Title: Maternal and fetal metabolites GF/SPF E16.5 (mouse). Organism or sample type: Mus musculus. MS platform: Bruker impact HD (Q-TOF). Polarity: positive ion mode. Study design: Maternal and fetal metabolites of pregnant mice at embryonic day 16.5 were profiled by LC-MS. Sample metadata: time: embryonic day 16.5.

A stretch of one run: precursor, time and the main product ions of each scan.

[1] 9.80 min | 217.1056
strong (>30%): 217.1039
medium (5-30%): 81.0710 94.8971 95.0811 111.1064 123.1128 131.0030 134.9655 135.0582 149.0120 149.0808 174.0910 174.9597 197.1166 200.1990 206.1271
weak (<5%): 132.9548 160.0334 198.1066

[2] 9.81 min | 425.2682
strong (>30%): 425.2637
medium (5-30%): 91.0601 98.9887 117.0725 127.1154 129.0550 184.0744 187.0923 193.1568 196.0437 199.9398 213.0844 223.0596 258.8600 265.0266 266.9339 287.1928 294.9846 308.9825 309.2151 331.2272 359.8123 361.2075 362.7582 369.3029 379.7549 398.2565 402.2366 415.2468 418.3244 422.2845 422.7604 423.2031 423.2661 423.7325 423.7668

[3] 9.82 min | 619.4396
strong (>30%): 619.4368
medium (5-30%): 184.0730 439.3407
weak (<5%): 97.0045 153.0908 177.1132 191.0317 237.0820 265.9811 267.2149 287.2228 297.1288 319.1468 330.2072 333.9603 346.3960 365.4351 375.9305 389.3536 406.2614 429.9935 433.7207 439.9636 466.9116 479.2791 488.1614 517.0980 539.1681 563.1481 568.2012 573.2333 600.5688 605.3125 609.9811 617.1920 617.3809

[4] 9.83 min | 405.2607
strong (>30%): 184.0735 403.2377 405.2600
medium (5-30%): 110.0952 116.0573 124.9987 135.0827 138.0443 166.0644 173.0828 174.0943 181.9751 183.7820 188.1100 203.1186 208.1689 209.0109 212.0499 213.1141 228.1405 240.1414 242.1740 262.2587 264.2708 282.2149 330.1324 341.3046 345.1583 373.1955 382.2513
weak (<5%): 113.8651 185.0716 196.1164 238.1874 329.2332 403.2895

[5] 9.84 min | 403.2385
strong (>30%): 184.0738 401.2658 403.2380
medium (5-30%): 125.0009 166.0641 174.0926 188.1048 202.1218 367.1935 368.2037 373.1976 380.2582 388.2163
weak (<5%): 201.1224 213.0640 214.1296 215.0419 216.1398 226.1841 228.1393 231.0823 238.1810 243.0679 254.1088 282.2090 294.1598 304.9600 332.2220 333.7866 351.1185 353.2847 369.2089 371.2755 371.7806 372.2559 401.2209

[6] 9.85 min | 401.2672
strong (>30%): 401.2664
medium (5-30%): 184.0727 389.2606 398.7604 399.2721 399.3003
weak (<5%): 86.9875 87.0251 98.9748 121.1020 125.0002 165.0911 173.0805 174.0908 185.0933 187.1016 188.1104 203.1171 210.9632 213.0482 240.1420 251.0812 260.9980 294.1599 305.7979 317.1313 337.1393 361.2019 367.2092 368.1991 371.2413 374.6594 388.2061 388.2789 389.2202 399.2150

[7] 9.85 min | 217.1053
strong (>30%): 217.1047
medium (5-30%): 81.0711 115.0563 131.0003 144.0298 146.9778 153.0503 160.0992 164.9900 170.0333 176.0675 176.1131 178.9789 183.0721 191.0133 194.1165 197.0867 197.1247 198.1315 203.1307 206.1270
weak (<5%): 79.0534 135.9215 135.9678 149.0915 174.9542 200.0012 210.9939

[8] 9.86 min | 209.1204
strong (>30%): 209.1220
medium (5-30%): 131.0038 150.0189 150.0677 167.0233 181.1034 184.0962 200.1091
weak (<5%): 83.0889 86.9771 93.0682 97.0670 99.9784 100.9893 107.9394 118.0743 119.0864 121.1042 125.9855 133.0995 133.9890 141.0590 149.0100 152.9993 153.0144 167.0784 170.9750 171.1205 172.1047 176.1037 188.0800 188.9190 203.1803

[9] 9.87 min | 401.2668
strong (>30%): 399.3093 401.2675
medium (5-30%): 124.9997 184.0732 367.1969 380.2525 399.2741
weak (<5%): 95.0887 107.0735 124.9798 154.9265 159.1191 168.9990 187.1024 209.1382 237.9978 256.0023 263.9607 288.9531 294.1349 318.8260 336.0600 337.2210 346.2198 355.1808 358.1440 370.2495 371.2650 371.7507 381.2895 383.2485 389.2486 389.2679 393.0794 398.7585 399.2057

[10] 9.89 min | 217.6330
strong (>30%): 131.0016 149.0131 197.1200 206.1241
medium (5-30%): 81.0712 82.0669 100.9696 109.1011 112.9904 157.0209 167.0211 176.0932 185.0336 188.1145 197.0469 197.1945 198.1276 203.1913 207.1288
weak (<5%): 79.0546 80.9474 83.0488 86.9763 93.0546 95.0859 115.9705 116.9877 130.9730 132.0053 149.1294 172.0150 199.2027 216.0612 216.1252

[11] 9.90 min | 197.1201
strong (>30%): 95.0869 131.0009 149.0129 167.0234 197.1178
medium (5-30%): 81.0666 82.0753 93.0710 96.0908 98.9751 100.9877 105.0677 109.1036 132.0109 133.1032 134.9918 135.1144 145.0180 147.1177 150.0176 154.9732 155.9773 156.1783 163.1494 189.1667
weak (<5%): 119.0861 133.0287

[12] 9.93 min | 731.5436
strong (>30%): 184.0732 377.2679
medium (5-30%): 378.2674
weak (<5%): 124.9998 152.0133 194.0747 233.0388 270.9425 276.9703 341.1792 364.0439 367.1917 377.3279 412.7921 413.6756 421.7261 426.8107 429.2089 438.6917 478.3499 545.3871 557.3826 558.1985 577.9400 579.3966 581.8118 582.3176 583.4020 584.3118 590.3220 601.3110 622.1993 703.8582 723.3936 728.4437 729.4973

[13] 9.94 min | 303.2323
strong (>30%): 167.1096 285.2176 303.2347
medium (5-30%): 93.0680 95.0811 133.0980 135.1159 137.1305 137.9611 141.0702 145.0998 148.1169 161.1309 162.9040 165.0989 165.1155 169.1248 175.1076 177.1248 181.1551 185.1157 186.1335 201.1316 203.0778 203.8710 205.1537 207.1454 233.1357 243.2094 257.0966 258.2207 261.1506 262.1592 263.1310 267.1989 286.9218

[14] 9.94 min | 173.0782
strong (>30%): 173.0791
medium (5-30%): 95.0869 102.9489 122.0320 130.0593 142.9548 149.9620 151.9383 169.9358

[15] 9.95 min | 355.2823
strong (>30%): 355.2797
medium (5-30%): 97.1035 124.0862 133.0919 155.0100 185.1297 185.8967 187.1063 196.0886 207.0737 211.0747 227.0072 237.1107 265.2592 317.1762 319.1771 329.9983 331.2980 331.9211 335.1775 336.2090 336.2450 353.1780 353.2486
weak (<5%): 149.9927 261.0100 282.3171 287.0847 292.9153 296.0604 312.9934 337.2065

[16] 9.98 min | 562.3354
strong (>30%): 184.0751
medium (5-30%): 139.1204 177.0322 179.0432 185.0785 308.0904 332.1445 333.1464 408.7995 409.2896 559.3838 560.3064
weak (<5%): 158.0699 162.0236 169.1040 179.0227 192.9578 199.0608 224.0803 233.0304 292.2951 302.8094 308.1600 315.3197 332.7484 342.1782 371.2707 399.7968 413.8151 420.3036 422.7673 424.7467 438.0237 496.2920 521.8026 524.3668

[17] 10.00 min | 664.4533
strong (>30%): 184.0754 523.4349 524.4357 664.4526
medium (5-30%): 96.0873 112.0843 116.0695 125.0008 136.0690 199.2345 201.9843 234.0080 279.9554 282.9712 323.2251 351.1376 357.0117 362.9211 381.4411 410.2550 412.7960 461.6936 468.0043 481.8274 482.1061 495.0794 504.3309 506.3703 518.1152 524.3792 578.1197 593.8259 619.3631 655.8382 661.4350 662.7975

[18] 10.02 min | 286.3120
strong (>30%): 286.3115
medium (5-30%): 85.1030 123.1160 159.1180 181.1160 199.0208 207.9162 211.1068 216.1075 216.8822 217.8893 231.0563 233.9069 243.8896 262.8870 264.0840 264.8896 270.0494 284.3280

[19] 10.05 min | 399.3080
strong (>30%): 399.3091
medium (5-30%): 159.9753 184.0739 255.9650 267.0860 297.9574 311.1938 319.1964 331.3494 359.2891 367.1935 379.7509 380.2568 380.3520 389.2610 397.7415
weak (<5%): 86.0953 124.9996 163.0123 167.0246 260.9832 271.1475 288.9374 320.1735 333.8045 337.2092 338.2034 341.1869 357.2339 360.3189 368.2084 376.7476 383.3289 388.1955 397.2545 397.2982

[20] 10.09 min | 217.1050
strong (>30%): 217.1054
medium (5-30%): 131.0026 131.1181 133.9296 135.9233 152.8954 173.9810 174.9612 192.9673
weak (<5%): 151.9773 175.9566 195.0018

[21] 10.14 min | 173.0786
strong (>30%): 173.0791
medium (5-30%): 121.0014 131.0302 131.9029 133.9364 149.0009 149.9363 150.9666 153.9566
weak (<5%): 104.0314

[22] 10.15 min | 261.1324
strong (>30%): 261.1319
medium (5-30%): 151.0919 153.9797 155.9084 169.0153 194.1294 205.1319 220.0244 244.1124 254.8930 259.2892
weak (<5%): 162.9945

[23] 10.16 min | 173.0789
strong (>30%): 173.0777
medium (5-30%): 113.0723 116.9304

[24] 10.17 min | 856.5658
strong (>30%): 184.0737
medium (5-30%): 185.0773 313.2712 599.4991 836.5396 837.5482 853.5790 854.5556 856.5742
weak (<5%): 143.0876 146.9827 283.0117 305.9924 341.3022 430.1605 598.4819 600.5141 600.5361 601.5258 623.4902 818.3929 838.5654 839.5763 839.6340

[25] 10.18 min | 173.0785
strong (>30%): 173.0787
medium (5-30%): 125.9684 132.9867 149.9641

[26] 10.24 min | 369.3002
strong (>30%): 369.2965
medium (5-30%): 80.9493 124.0831 128.9582 161.1341 193.1928 208.1126 247.1617 285.9995 308.1822 319.2084 323.0618 323.1001 355.2527 359.2822 367.1832
weak (<5%): 135.0015 137.1300 156.8963 198.9723 204.1332 227.0566 230.8663 260.1113 321.1031 337.9310 356.0740 363.6624 364.0978 364.2510 367.3252

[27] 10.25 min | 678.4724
strong (>30%): 184.0748 678.4757
medium (5-30%): 125.0002 185.0782
weak (<5%): 98.9836 117.0851 123.0806 144.0822 165.0911 189.0098 199.1514 246.9915 311.1886 323.9970 353.2598 353.2795 364.8639 427.7133 469.1541 506.3510 516.3555 517.3077 579.5459 585.6617 608.3127 633.3967 657.3391 657.3774

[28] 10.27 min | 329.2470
strong (>30%): 329.2453
medium (5-30%): 91.0550 95.0879 107.0866 115.0534 118.0706 119.0844 121.0995 123.1212 131.0835 133.1034 147.1148 150.1352 161.1345 165.1702 171.1176 173.1329 174.9555 175.1292 187.1467 205.1878 215.1840 216.1831 219.1360 227.1738 229.1530 233.1623 239.1539 239.2332 240.2694 257.2588 267.2102 294.2307 311.2346 313.2822 327.1889

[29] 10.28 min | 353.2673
strong (>30%): 239.0796 351.2271 353.2680
medium (5-30%): 90.9727 93.0724 95.0870 99.0599 113.0657 173.0795 196.0733 213.0938 222.0669 223.0894 235.0882 236.0655 240.0692 252.0820 255.1505 263.1201 265.2673 277.0984 306.2593 317.2185 329.1650 339.2999 351.0956 351.1351 351.2943
weak (<5%): 238.0667 271.0577 303.2679 313.3001 317.1491 350.8148

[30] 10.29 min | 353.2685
strong (>30%): 351.2322 353.2662
medium (5-30%): 239.0803
weak (<5%): 103.0908 113.0783 120.0925 131.0844 136.0729 150.0747 177.1125 177.1676 184.0753 193.0832 208.1073 223.0720 227.0565 228.1104 234.0574 240.0824 241.0891 246.0724 252.0908 253.1028 274.0380 293.8334 294.1356 295.1476 314.0935 329.0742 331.2951 332.3062 333.1947 344.2885 351.1162 351.2995 351.7442

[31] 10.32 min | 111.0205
strong (>30%): 78.9980 83.9967 87.0011 88.0050 97.0089 99.0153 100.0142 106.0160
medium (5-30%): 78.0004 88.0503 93.0012 97.9705 99.9423 101.0141 107.9321 108.8480 109.0170

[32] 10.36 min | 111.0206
strong (>30%): 79.0009 88.0041 93.0016 97.0092 98.0057 100.0146 109.0182
medium (5-30%): 78.9809 88.9977 91.0092 98.9993 99.0125 106.0122

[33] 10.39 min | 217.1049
strong (>30%): 217.1057
medium (5-30%): 116.1060 119.0167 131.0036 133.9320 207.1191
weak (<5%): 164.1528 192.8680 194.9510 202.1333

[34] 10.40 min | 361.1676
strong (>30%): 211.0292 229.0364 265.0774 361.1657
medium (5-30%): 113.0597 116.9506 140.9831 153.0207 153.9910 155.9730 157.0135 166.9827 181.0145 186.9917 191.0353 197.0197 199.0021 203.0043 203.0548 205.0563 206.9965 209.0024 214.0014 223.0177 241.0166 242.0383 243.0335 256.0795 265.0421 277.0693 291.0958 294.0867 345.1584 359.0705 359.1556 359.2520

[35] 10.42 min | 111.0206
strong (>30%): 78.9992 88.0055 100.0147 109.0196
medium (5-30%): 78.0032 79.9992 87.0045 98.0071 103.9440

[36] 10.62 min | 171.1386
strong (>30%): 171.1399
medium (5-30%): 101.0617 113.0650

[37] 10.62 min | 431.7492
strong (>30%): 86.0970 124.9973 140.9827 176.9955 184.0721 186.9828 189.0114 201.0043 382.1765 419.2553
medium (5-30%): 154.9987 156.0030 163.0147 166.0668 174.9829 179.0031 193.0073 194.1945 199.0298 203.0003 205.0292 208.0196 213.0017 218.0363 229.0078 243.0500 247.0632 252.7980 256.0241 271.0917 273.1014 284.0536 290.0742 383.1714 385.1651 431.7448

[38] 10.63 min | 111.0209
strong (>30%): 79.0000 88.0060 88.9991 97.0098 98.0007 100.0151
medium (5-30%): 83.0613 83.9959 88.0794 92.9999 101.0086 111.0196

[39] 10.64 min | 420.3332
strong (>30%): 171.1382 367.1953
medium (5-30%): 163.0123 172.1432 368.1984 420.3273
weak (<5%): 83.0869 84.0841 86.0982 93.0712 99.1116 125.0017 129.0936 155.9937 162.9470 165.0246 173.0958 184.0736 190.9310 197.0522 227.0410 230.0156 232.0810 239.2428 249.0873 259.1904 260.1429 277.1132 316.1544 337.1738 350.9086 369.1984 385.2846 390.2566 398.7596 418.2834

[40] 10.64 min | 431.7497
strong (>30%): 86.0975 163.0118 184.0758 431.7498
medium (5-30%): 124.9990 153.9911 157.8976 174.9919 176.9910 184.9477 185.0283 189.0077 193.0495 197.0441 198.9811 209.0078 211.0265 216.0428 217.0557 228.9979 231.0010 233.0797 234.0852 237.0383 275.0596 285.1158 288.1064 302.1342 317.7148 340.2213 364.2163 378.6914 382.1741 385.1697 414.2010 419.2581
